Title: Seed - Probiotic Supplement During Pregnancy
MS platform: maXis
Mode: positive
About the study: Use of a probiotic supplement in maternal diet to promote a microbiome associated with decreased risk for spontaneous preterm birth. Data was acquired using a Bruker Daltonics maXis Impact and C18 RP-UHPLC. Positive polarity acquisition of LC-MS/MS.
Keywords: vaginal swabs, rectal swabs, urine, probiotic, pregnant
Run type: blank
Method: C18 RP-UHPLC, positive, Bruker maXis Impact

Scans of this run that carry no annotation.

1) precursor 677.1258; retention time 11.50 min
337.108,105; 365.137,249; 379.243,77; 409.270,69; 438.289,103; 447.294,93; 467.313,79; 505.336,91; 661.453,69; 677.127,1000

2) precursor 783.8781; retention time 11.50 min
667.459,56; 667.792,39; 668.129,39; 686.804,32; 687.470,15; 764.199,107; 764.529,123; 764.863,50; 782.189,19; 783.879,1000

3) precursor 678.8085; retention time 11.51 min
117.092,89; 337.107,142; 365.138,328; 366.145,74; 387.237,73; 409.266,150; 438.291,96; 467.310,107; 676.789,854; 677.126,1000

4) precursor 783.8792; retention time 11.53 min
667.459,30; 667.798,27; 668.140,27; 686.805,25; 687.141,16; 764.194,53; 764.531,90; 764.864,43; 765.200,21; 783.878,1000

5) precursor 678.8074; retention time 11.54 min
337.105,133; 365.137,212; 380.249,100; 409.271,141; 438.291,101; 447.299,122; 467.312,102; 496.334,98; 676.792,792; 677.125,1000

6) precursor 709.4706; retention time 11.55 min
365.138,127; 667.457,68; 667.789,69; 686.134,188; 686.468,121; 686.805,718; 687.141,1000; 687.475,560; 687.809,202; 688.144,125

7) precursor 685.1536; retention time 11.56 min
117.090,178; 380.246,223; 438.291,234; 447.298,245; 563.377,222; 621.422,233; 667.458,1000; 667.798,603; 668.127,407; 682.076,177

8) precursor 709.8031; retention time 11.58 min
365.138,39; 686.133,94; 686.472,74; 686.806,1000; 687.140,942; 687.476,701; 687.810,343; 688.146,98; 688.477,57; 707.495,34

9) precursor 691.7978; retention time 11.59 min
667.457,322; 667.792,361; 668.124,157; 687.149,79; 687.809,320; 688.144,1000; 688.479,665; 688.810,307; 689.142,94; 691.802,515

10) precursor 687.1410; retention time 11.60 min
685.440,7; 687.141,1000

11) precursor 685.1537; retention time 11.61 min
389.255,527; 409.273,572; 438.290,820; 447.297,645; 467.308,1000; 505.339,564; 554.377,653; 621.429,475; 667.462,497; 679.460,634

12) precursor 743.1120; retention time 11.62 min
226.950,31; 365.141,26; 686.137,31; 686.465,43; 686.804,708; 687.140,1000; 687.474,580; 687.809,305; 688.141,165; 740.501,26

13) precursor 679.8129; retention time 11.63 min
380.249,681; 389.254,562; 409.268,1000; 409.771,477; 438.291,886; 447.296,542; 467.312,858; 496.329,673; 525.354,495; 677.123,499

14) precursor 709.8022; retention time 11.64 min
365.139,36; 686.130,24; 686.806,815; 687.139,1000; 687.474,672; 687.810,296; 688.141,105; 688.476,33; 706.148,44

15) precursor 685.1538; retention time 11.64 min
117.091,687; 380.246,792; 389.256,594; 409.275,837; 438.290,1000; 447.294,735; 496.335,726; 505.340,561; 563.380,723; 679.463,898

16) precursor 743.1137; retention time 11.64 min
216.923,24; 226.951,42; 686.461,48; 686.806,981; 687.140,1000; 687.475,564; 687.809,262; 688.140,69; 688.480,51; 739.844,32

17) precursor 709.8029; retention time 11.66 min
365.138,21; 686.805,878; 687.141,1000; 687.475,705; 687.807,346; 688.143,155; 688.476,32; 706.152,25; 706.486,58; 706.820,27

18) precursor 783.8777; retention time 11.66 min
216.919,7; 226.953,11; 686.808,52; 687.137,40; 687.472,35; 687.804,21; 764.191,14; 764.536,10; 782.193,7; 783.878,1000

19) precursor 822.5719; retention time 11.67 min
216.920,11; 686.805,129; 687.146,87; 687.472,78; 687.808,45; 764.200,21; 764.528,12; 783.542,10; 784.212,17; 822.574,1000

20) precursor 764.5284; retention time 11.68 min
158.968,25; 226.951,33; 686.807,151; 687.142,177; 687.475,113; 687.814,44; 688.140,47; 705.825,28; 762.009,20; 764.529,1000

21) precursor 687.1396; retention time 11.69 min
686.132,7; 686.463,8; 686.805,867; 687.140,1000; 687.474,644

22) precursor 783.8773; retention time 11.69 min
226.952,8; 686.806,42; 687.141,49; 687.480,29; 687.804,13; 764.194,11; 764.527,5; 764.849,7; 781.185,5; 783.877,1000

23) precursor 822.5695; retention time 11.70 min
216.924,21; 226.949,24; 554.380,12; 686.801,123; 687.139,127; 687.472,137; 687.807,30; 764.532,12; 783.873,13; 822.573,1000

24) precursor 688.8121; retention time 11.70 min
686.805,859; 687.140,1000

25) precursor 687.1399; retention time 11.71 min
686.465,5; 686.805,868; 687.140,1000; 687.474,640

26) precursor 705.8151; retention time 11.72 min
365.139,37; 686.806,1000; 687.139,980; 687.476,659; 687.808,263; 688.139,72; 688.482,27; 705.814,491

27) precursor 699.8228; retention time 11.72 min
389.251,364; 438.289,384; 447.292,418; 467.309,344; 505.338,348; 679.463,509; 696.138,342; 696.471,777; 696.806,1000; 697.141,405

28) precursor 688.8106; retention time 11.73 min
686.805,870; 687.140,1000

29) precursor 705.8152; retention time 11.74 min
365.138,32; 686.805,923; 687.139,1000; 687.474,618; 687.809,254; 688.142,79; 705.814,662

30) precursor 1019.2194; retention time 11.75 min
686.806,47; 687.135,51; 687.481,24; 687.804,16; 1019.217,1000

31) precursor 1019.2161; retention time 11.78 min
226.948,27; 265.962,17; 686.798,20; 687.142,46; 687.475,29; 687.803,16; 783.863,15; 1019.216,1000

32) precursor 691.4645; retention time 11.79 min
686.804,25; 687.140,74; 687.474,201; 687.808,1000; 688.142,953; 688.478,448; 688.811,108; 689.149,32; 691.464,41

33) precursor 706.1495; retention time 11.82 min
365.136,19; 686.803,346; 687.137,344; 687.473,214; 687.806,87; 688.145,28; 688.479,7; 706.150,1000

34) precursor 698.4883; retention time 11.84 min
438.290,96; 447.294,106; 467.310,80; 505.333,101; 563.380,92; 629.463,101; 679.469,86; 696.135,930; 696.470,1000; 696.804,701

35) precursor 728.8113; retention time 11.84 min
686.803,384; 687.138,317; 687.467,153; 705.479,268; 705.816,305; 706.150,768; 706.486,1000; 706.818,531; 707.153,339; 725.588,280

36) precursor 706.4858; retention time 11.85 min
158.966,5; 365.138,13; 686.805,239; 687.138,226; 687.474,105; 687.808,52; 688.144,18; 688.473,7; 706.486,1000

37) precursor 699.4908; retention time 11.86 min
117.091,110; 409.265,166; 447.290,91; 467.306,111; 679.462,143; 696.136,474; 696.470,1000; 696.804,528; 697.137,287; 697.477,98

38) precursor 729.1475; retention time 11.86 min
686.806,249; 687.140,196; 687.472,252; 705.478,289; 705.814,411; 706.151,989; 706.486,1000; 706.823,606; 707.152,252; 725.593,138

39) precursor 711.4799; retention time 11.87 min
216.923,23; 686.804,928; 687.139,1000; 687.471,564; 687.809,264; 688.144,86; 707.820,59; 708.163,38; 708.589,26; 711.480,107

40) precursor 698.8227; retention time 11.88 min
117.091,111; 409.270,134; 438.289,126; 447.298,116; 467.310,159; 496.329,126; 696.136,613; 696.471,1000; 696.806,701; 697.142,231

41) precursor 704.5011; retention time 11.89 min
90.978,98; 226.950,131; 265.962,75; 365.136,180; 679.461,81; 686.804,1000; 687.135,748; 687.472,304; 687.803,184; 701.768,79

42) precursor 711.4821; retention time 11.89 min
686.804,992; 687.138,1000; 687.472,589; 687.806,258; 688.139,91; 688.471,87; 707.484,85; 707.826,169; 708.158,87; 711.480,255

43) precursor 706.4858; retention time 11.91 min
365.135,5; 686.805,38; 687.140,39; 687.471,25; 687.807,9; 706.486,1000

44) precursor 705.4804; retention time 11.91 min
226.952,27; 365.137,40; 409.272,23; 438.291,21; 496.331,17; 686.806,227; 687.140,241; 687.471,123; 687.815,38; 705.480,1000

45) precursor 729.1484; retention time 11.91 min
686.802,68; 687.469,50; 705.476,60; 705.813,129; 706.150,845; 706.484,1000; 706.820,621; 707.155,278; 707.488,91; 707.823,70

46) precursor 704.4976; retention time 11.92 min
226.950,257; 365.133,192; 409.269,168; 438.291,258; 554.369,155; 621.418,154; 686.802,1000; 687.139,729; 687.474,417; 701.548,168

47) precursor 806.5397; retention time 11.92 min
706.819,118; 783.542,892; 783.874,1000; 784.207,622; 784.542,335; 784.882,141; 802.894,192; 803.224,226; 803.557,113; 803.895,112

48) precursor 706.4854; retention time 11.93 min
686.803,19; 687.136,19; 687.472,11; 687.808,5; 706.485,1000

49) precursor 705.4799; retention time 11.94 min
365.139,56; 409.267,40; 438.289,41; 438.799,29; 447.294,32; 686.805,169; 687.136,211; 687.476,128; 687.811,34; 705.480,1000

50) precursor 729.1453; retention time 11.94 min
686.801,35; 705.467,44; 705.812,59; 706.152,851; 706.486,1000; 706.821,621; 707.151,350; 707.486,153; 707.823,65; 725.498,44

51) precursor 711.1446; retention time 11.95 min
686.804,401; 687.140,420; 687.471,363; 687.800,90; 706.820,88; 707.156,248; 707.488,1000; 707.823,646; 708.160,271; 711.141,519

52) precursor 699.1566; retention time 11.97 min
380.245,667; 409.266,821; 438.290,1000; 438.790,526; 447.292,521; 467.310,863; 467.810,542; 496.331,761; 525.348,484; 554.375,458

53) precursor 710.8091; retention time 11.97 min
686.802,57; 687.139,67; 687.476,27; 706.484,69; 706.820,193; 707.153,1000; 707.488,692; 707.824,264; 708.159,89; 710.811,99

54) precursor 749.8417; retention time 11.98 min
158.963,90; 216.923,103; 226.949,177; 706.146,593; 706.482,828; 706.818,535; 707.155,282; 707.492,108; 725.813,89; 749.839,1000

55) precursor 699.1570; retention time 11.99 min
380.245,696; 389.252,486; 409.265,847; 438.286,1000; 447.291,504; 467.312,880; 467.811,581; 496.329,938; 496.832,544; 525.352,637

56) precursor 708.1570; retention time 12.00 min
706.150,829; 706.485,1000

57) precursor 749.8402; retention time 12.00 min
158.964,77; 216.921,103; 226.952,123; 706.148,453; 706.484,575; 706.822,574; 707.153,182; 707.493,76; 724.822,75; 749.839,1000

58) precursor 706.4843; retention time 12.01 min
705.479,10; 705.810,12; 706.150,857; 706.484,1000; 706.819,647

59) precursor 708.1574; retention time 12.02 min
706.150,820; 706.484,1000

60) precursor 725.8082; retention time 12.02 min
706.149,958; 706.484,1000; 706.818,667; 707.154,235; 707.483,86
